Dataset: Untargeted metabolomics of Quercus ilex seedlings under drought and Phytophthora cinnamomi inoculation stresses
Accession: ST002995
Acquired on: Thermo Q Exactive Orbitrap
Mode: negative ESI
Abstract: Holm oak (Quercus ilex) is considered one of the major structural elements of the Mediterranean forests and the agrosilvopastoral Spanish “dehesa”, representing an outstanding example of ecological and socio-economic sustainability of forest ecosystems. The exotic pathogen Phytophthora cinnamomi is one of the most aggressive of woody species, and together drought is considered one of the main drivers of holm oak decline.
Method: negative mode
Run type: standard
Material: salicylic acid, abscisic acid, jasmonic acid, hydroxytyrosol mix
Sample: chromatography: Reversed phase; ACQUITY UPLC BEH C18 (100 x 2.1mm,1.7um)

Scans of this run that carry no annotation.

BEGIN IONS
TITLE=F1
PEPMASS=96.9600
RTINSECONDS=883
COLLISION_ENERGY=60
78.959 100
79.957 1
96.960 7
END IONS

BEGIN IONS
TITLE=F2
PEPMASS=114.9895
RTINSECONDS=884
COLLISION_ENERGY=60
59.014 1
68.996 100
69.999 3
71.014 1
78.959 6
96.969 1
97.931 18
114.990 3
END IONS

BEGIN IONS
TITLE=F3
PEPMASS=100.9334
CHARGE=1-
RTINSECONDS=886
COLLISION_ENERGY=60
53.025 3
83.931 12
100.934 100
END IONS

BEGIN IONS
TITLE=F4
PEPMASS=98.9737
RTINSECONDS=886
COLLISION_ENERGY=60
78.959 36
80.963 100
81.953 9
98.974 14
END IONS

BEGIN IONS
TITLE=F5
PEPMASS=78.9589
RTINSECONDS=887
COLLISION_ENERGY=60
62.964 1
78.959 100
END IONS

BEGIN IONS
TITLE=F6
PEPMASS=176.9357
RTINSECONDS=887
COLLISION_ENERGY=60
78.959 100
158.925 8
176.936 6
END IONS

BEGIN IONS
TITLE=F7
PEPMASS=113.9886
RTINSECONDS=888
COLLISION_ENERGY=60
68.996 100
69.999 91
113.989 4
END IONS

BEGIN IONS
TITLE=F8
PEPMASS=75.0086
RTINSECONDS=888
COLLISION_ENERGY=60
55.449 2
72.993 6
75.009 100
END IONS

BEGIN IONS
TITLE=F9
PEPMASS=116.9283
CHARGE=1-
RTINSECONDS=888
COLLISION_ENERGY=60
73.030 2
99.926 84
116.929 100
END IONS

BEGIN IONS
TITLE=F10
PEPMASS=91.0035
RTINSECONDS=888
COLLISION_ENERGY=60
72.438 97
80.299 100
85.470 96
END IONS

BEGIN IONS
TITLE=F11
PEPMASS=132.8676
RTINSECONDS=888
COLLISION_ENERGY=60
57.913 2
71.014 4
78.959 79
96.970 72
115.921 3
128.170 2
132.868 100
END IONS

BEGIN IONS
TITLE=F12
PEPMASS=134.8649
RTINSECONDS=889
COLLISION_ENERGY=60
71.101 2
78.959 32
91.974 2
96.970 33
99.925 4
134.865 100
END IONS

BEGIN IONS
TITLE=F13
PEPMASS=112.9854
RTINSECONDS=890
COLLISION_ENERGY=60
68.996 100
112.986 2
END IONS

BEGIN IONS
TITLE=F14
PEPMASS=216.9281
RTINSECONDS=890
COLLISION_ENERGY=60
78.959 100
96.960 15
96.970 48
198.918 2
END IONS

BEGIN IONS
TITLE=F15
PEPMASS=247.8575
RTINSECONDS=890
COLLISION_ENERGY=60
68.996 2
78.959 100
126.938 2
185.903 10
191.933 2
229.847 2
247.858 77
END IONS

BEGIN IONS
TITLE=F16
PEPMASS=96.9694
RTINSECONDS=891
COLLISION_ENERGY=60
78.959 100
79.957 1
96.970 9
END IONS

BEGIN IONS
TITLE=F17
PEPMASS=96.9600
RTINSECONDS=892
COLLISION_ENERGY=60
78.959 100
79.957 1
96.960 6
END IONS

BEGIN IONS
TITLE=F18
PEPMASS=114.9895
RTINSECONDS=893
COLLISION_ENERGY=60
68.996 100
69.999 3
78.959 6
96.970 1
97.931 16
114.990 3
END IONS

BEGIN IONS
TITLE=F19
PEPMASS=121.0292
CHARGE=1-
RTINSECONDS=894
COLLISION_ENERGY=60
50.874 3
86.830 4
92.027 15
118.689 4
121.029 100
END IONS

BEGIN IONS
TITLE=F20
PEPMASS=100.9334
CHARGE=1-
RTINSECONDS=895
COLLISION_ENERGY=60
55.905 3
83.931 16
100.934 100
END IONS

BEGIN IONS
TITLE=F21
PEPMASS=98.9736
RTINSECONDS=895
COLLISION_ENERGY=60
78.959 34
80.963 100
81.953 7
98.974 14
END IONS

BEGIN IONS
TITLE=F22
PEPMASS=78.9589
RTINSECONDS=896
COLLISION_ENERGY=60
62.964 1
78.959 100
END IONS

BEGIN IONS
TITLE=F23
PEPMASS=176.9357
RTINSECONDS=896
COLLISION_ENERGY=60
78.959 100
158.925 8
176.936 5
END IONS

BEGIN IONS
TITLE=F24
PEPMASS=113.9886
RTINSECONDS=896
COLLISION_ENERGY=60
68.996 100
69.999 98
113.989 5
END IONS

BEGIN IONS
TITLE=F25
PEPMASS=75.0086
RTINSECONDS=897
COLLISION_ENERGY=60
72.993 5
75.009 100
END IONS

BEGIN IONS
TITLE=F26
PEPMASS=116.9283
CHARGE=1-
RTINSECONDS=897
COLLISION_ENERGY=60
73.029 1
99.926 87
116.929 100
END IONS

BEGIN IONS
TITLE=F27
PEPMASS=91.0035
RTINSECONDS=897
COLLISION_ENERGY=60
52.230 88
53.859 82
54.108 100
55.586 96
58.435 81
58.550 89
60.470 88
END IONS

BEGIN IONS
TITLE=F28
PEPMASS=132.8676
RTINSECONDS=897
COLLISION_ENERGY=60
71.014 4
78.959 94
80.042 2
96.970 86
117.877 2
132.868 100
END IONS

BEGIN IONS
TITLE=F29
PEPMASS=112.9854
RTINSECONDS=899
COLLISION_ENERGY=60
68.996 100
112.986 2
END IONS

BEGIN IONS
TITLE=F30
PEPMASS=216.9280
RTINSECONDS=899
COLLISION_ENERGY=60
78.959 100
96.960 15
96.970 44
198.918 2
END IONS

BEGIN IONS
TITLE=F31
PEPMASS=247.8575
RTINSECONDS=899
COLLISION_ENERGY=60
70.015 1
71.028 1
78.959 100
185.902 6
191.933 3
247.858 69
END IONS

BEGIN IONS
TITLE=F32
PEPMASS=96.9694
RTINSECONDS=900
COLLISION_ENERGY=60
78.959 100
79.957 1
96.970 9
END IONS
